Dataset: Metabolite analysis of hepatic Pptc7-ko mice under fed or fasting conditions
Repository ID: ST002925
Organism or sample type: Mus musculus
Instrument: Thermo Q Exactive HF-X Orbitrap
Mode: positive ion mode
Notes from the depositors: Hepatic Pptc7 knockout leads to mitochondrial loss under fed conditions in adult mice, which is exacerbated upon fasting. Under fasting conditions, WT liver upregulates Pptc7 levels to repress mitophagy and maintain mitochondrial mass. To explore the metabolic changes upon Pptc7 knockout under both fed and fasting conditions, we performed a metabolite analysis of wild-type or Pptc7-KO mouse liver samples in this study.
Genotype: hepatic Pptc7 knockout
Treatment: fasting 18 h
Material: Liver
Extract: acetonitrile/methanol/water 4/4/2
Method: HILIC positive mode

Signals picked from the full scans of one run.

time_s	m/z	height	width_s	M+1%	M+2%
707	249.1441	1.1e6	5	9	-
707	556.1371	7.1e5	4	21	11
707	283.0184	5.9e5	4	-	-
707	225.0155	5.9e5	4	-	-
707	314.1357	4.5e5	5	-	-
707	486.0625	3.1e5	3	-	-
708	464.0807	2.7e6	4	13	3
708	130.0498	1.3e6	8	7	-
708	116.0707	1.1e6	18	8	-
708	108.0559	5.9e5	8	-	-
708	127.0390	4.5e5	5	-	-
708	654.1851	4.0e5	4	28	-
708	83.0609	3.5e6	52	-	-
708	144.0654	1.1e6	15	-	-
708	176.1027	1.0e6	7	-	-
708	360.1408	5.8e5	4	-	-
708	105.1106	5.8e5	13	-	-
708	213.1230	5.1e5	10	13	-
708	159.0762	4.6e5	8	-	-
708	129.0658	3.4e5	19	-	-
709	511.0959	1.6e6	4	16	-
709	171.1125	5.6e5	6	-	-
709	148.0966	5.1e5	8	-	-
710	138.0579	1.9e6	5	3	-
710	176.1278	1.5e6	6	8	-
710	120.0476	6.2e5	5	-	-
710	229.1179	6.0e5	6	13	-
710	212.0947	4.9e5	6	-	-
710	110.0715	2.9e6	6	5	3
710	307.0826	2.0e6	3	26	-
710	527.0698	6.8e5	3	16	-
710	290.1700	6.4e5	4	-	-
710	360.1282	5.4e5	4	14	-
710	721.5057	4.9e5	11	50	-
710	242.1147	4.7e5	3	-	-
710	766.0635	4.5e5	4	30	-
710	673.0693	4.1e5	4	23	-
710	484.1160	4.1e5	4	26	-
710	136.9399	4.1e5	2	-	-
710	691.0614	3.8e5	6	31	44
